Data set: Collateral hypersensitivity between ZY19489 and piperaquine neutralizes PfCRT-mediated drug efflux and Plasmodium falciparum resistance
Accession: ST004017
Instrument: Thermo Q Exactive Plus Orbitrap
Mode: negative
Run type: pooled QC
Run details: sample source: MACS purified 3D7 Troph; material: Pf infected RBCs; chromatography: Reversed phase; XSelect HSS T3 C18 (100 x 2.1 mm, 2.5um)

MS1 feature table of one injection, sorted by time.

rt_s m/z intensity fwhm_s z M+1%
1116 332.176 1.1e5 17 - -
1116 417.224 5.8e4 7 - -
1116 475.281 4.2e5 5 1 28
1116 438.288 1.0e5 5 1 25
1116 267.209 8.7e4 7 - -
1116 296.224 6.3e4 7 - -
1116 636.498 6.1e4 9 - -
1117 333.155 3.2e5 5 1 12
1117 454.284 2.4e5 4 1 27
1117 332.160 1.6e5 5 - -
1117 296.152 9.9e4 11 - -
1117 454.330 7.5e4 7 - -
1117 334.174 2.7e5 6 1 11
1117 456.299 1.7e5 5 1 25
1117 439.356 7.2e4 10 - -
1117 475.356 5.6e4 5 - -
1117 261.198 5.3e4 7 - -
1118 335.170 5.4e5 5 1 28
1118 266.141 3.7e5 5 1 15
1118 523.341 2.5e5 11 1 31
1118 470.325 2.3e5 5 1 23
1118 491.351 2.3e5 5 1 27
1118 334.186 2.1e5 11 - -
1118 595.399 1.3e5 5 1 31
1118 526.341 8.5e4 5 - -
1118 547.339 7.6e4 5 - -
1118 610.410 6.4e4 4 - -
1118 360.187 5.4e4 6 - -
1119 334.180 5.2e5 6 1 19
1119 528.356 4.2e5 4 1 31
1119 270.208 3.0e5 9 1 19
1119 326.216 2.6e5 5 1 19
1119 351.267 1.9e5 7 1 24
1119 527.372 1.3e5 5 1 28
1119 349.197 1.3e5 6 - -
1119 542.383 1.3e5 5 1 28
1119 256.193 1.2e5 6 - -
1119 406.244 1.2e5 7 - -
1119 369.227 1.0e5 7 - -
1119 432.221 1.0e5 7 - -
1119 333.190 1.0e5 11 - -
1119 430.156 8.8e4 5 - -
1119 431.224 7.8e4 7 - -
1119 358.206 5.9e4 5 - -
1119 313.121 5.8e4 8 - -
1119 508.377 5.5e4 7 - -
1119 325.219 5.4e4 5 - -
1119 361.200 1.8e5 6 - -
1119 534.309 1.7e5 5 1 33
1119 606.367 1.4e5 4 1 37
1119 368.318 1.3e5 7 1 25
1119 541.388 7.0e4 6 - -
1119 402.236 6.1e4 6 - -
1120 403.232 4.8e5 6 1 13
1120 343.133 1.5e5 6 1 20
1120 335.212 1.2e5 10 - -
1120 373.221 8.1e4 7 - -
1120 567.404 7.2e4 5 - -
1120 428.315 3.1e5 13 1 21
1120 425.341 2.6e5 7 1 26
1120 374.218 1.7e5 7 1 17
1120 470.398 5.8e4 12 - -
1121 294.245 9.1e4 8 - -
1122 360.294 7.6e4 5 - -
1122 367.298 5.5e5 7 1 24
1122 250.182 1.5e5 11 1 15
1122 352.214 1.4e5 15 1 19
1122 457.403 9.4e4 16 1 30
1122 415.356 8.8e4 11 - -
1122 313.251 7.6e4 12 - -
1122 374.182 5.4e4 5 - -
1123 354.194 8.7e4 33 - -
1123 495.310 5.7e4 10 - -
1123 469.367 1.6e5 18 - -
1123 364.197 5.9e4 6 - -
1124 342.194 2.0e5 11 1 19
1125 337.288 1.9e5 6 1 23
1125 285.183 1.2e5 7 - -
1125 332.166 7.7e4 19 - -
1125 319.217 9.2e4 7 - -
1125 409.345 7.2e4 10 - -
1126 401.340 4.8e5 9 1 23
1126 509.362 3.0e5 6 1 29
1126 348.202 2.4e5 7 1 10
1126 396.220 1.2e5 6 - -
1126 347.206 1.1e5 7 - -
1126 395.223 8.6e4 5 - -
1126 510.393 8.0e4 7 1 30
1126 307.043 7.0e4 12 - -
1126 362.182 5.9e4 7 - -
1127 328.178 1.3e5 15 - -
1127 362.199 1.2e5 7 - -
1127 255.181 1.0e5 17 - -
1127 347.212 7.6e4 7 - -
1127 267.181 8.8e4 10 - -
1127 479.351 6.3e4 6 - -
1128 252.198 2.7e5 6 1 18
1128 267.209 1.3e5 6 - -
1128 369.314 7.1e4 7 - -
1128 429.335 5.9e4 14 - -
1128 284.152 3.0e5 5 1 15
1128 250.146 1.4e5 17 - -
1128 330.194 1.1e5 37 - -
1129 299.199 1.7e5 8 - -
1129 269.141 8.3e4 5 - -
1129 333.203 8.0e4 19 - -
1129 267.161 5.7e4 13 - -
1130 294.209 2.0e5 6 1 20
1130 327.267 9.5e4 7 - -
1130 264.162 1.6e5 9 - -
1130 305.188 7.0e4 13 - -
1130 356.229 6.7e4 26 - -
1131 390.286 1.4e5 23 - -
1131 411.241 1.3e5 5 - -
1131 522.357 1.1e5 10 1 30
1131 353.050 1.1e5 5 - -
1131 313.186 7.7e4 32 - -
1131 291.173 1.8e5 5 - -
1131 331.181 9.4e4 5 - -
1132 354.303 8.8e4 10 - -
1132 336.183 6.9e4 11 - -
1132 448.328 6.9e4 5 - -
1132 392.177 5.7e4 10 - -
1133 252.162 3.2e5 19 1 16
1133 473.325 2.9e5 5 1 26
1133 282.149 2.6e5 5 1 13
1133 360.183 1.2e5 7 - -
1133 358.206 1.1e5 10 - -
1133 434.312 7.2e4 11 - -
1133 331.225 7.2e4 26 - -
1133 378.192 6.3e4 10 - -
1133 329.283 5.9e4 7 - -
1133 531.440 5.4e4 5 - -
1133 292.178 4.5e5 6 1 14
1133 536.373 1.5e5 6 1 36
1133 353.319 1.1e5 7 - -
1133 359.187 7.7e4 6 - -
1133 334.225 6.4e4 5 - -
1133 294.220 6.2e4 5 - -
1133 268.229 6.1e4 7 - -
1134 489.297 7.4e4 5 - -
1134 470.326 7.2e4 5 - -
1134 329.171 6.6e4 5 - -
1134 467.315 3.8e5 5 1 27
1134 322.165 3.5e5 5 1 15
1134 329.192 2.5e5 6 - -
1134 543.367 1.4e5 7 1 34
1134 539.372 1.4e5 7 1 27
1134 484.341 1.3e5 5 1 29
1134 438.108 1.2e5 5 - -
1134 336.150 1.1e5 5 - -
1134 503.313 1.1e5 4 - -
1134 338.272 1.0e5 8 - -
1134 550.388 8.1e4 5 - -
1134 373.182 7.1e4 5 - -
1134 464.315 5.8e4 4 - -
1135 537.357 3.0e5 5 1 33
1135 523.377 1.6e5 5 1 25
1135 469.330 1.5e5 7 1 27
1135 521.362 1.5e5 6 - -
1135 344.194 1.3e5 5 - -
1135 553.388 1.0e5 5 - -
1135 374.179 9.5e4 5 - -
1135 254.214 7.5e4 6 - -
1135 494.315 7.5e4 4 - -
1135 538.388 6.9e4 8 - -
1135 341.987 6.9e4 4 - -
1135 418.186 6.3e4 4 - -
1135 493.367 6.2e4 5 - -
1135 937.245 5.8e4 6 - -
1136 580.472 4.7e5 5 1 33
1136 385.309 4.2e5 8 1 23
1136 300.183 4.1e5 23 1 17
1136 266.214 4.1e5 6 1 18
1136 325.215 2.9e5 18 - -
1136 350.235 2.3e5 5 1 21
1136 519.346 1.6e5 4 1 29
1136 357.277 1.5e5 7 - -
1136 310.168 1.2e5 27 - -
1136 430.205 1.1e5 6 - -
1136 277.193 1.1e5 11 - -
1136 359.171 1.0e5 5 - -
1136 429.209 9.2e4 5 - -
1136 551.372 7.8e4 7 - -
1136 386.219 7.1e4 16 - -
1136 579.404 5.9e4 12 - -
1136 401.217 4.2e5 7 1 15
1136 341.210 3.0e5 7 1 19
1136 566.456 1.6e5 7 1 33
1136 360.294 1.6e5 11 1 19
1136 498.357 9.5e4 4 1 35
1136 540.404 8.8e4 8 - -
1136 593.383 7.8e4 5 - -
1136 360.202 7.7e4 8 - -
1136 636.499 6.7e4 4 - -
1136 314.154 6.1e4 5 - -
1136 557.383 6.0e4 5 - -
1136 312.230 5.8e4 7 - -
1136 505.331 5.8e4 7 - -
1137 388.272 2.4e5 5 1 23
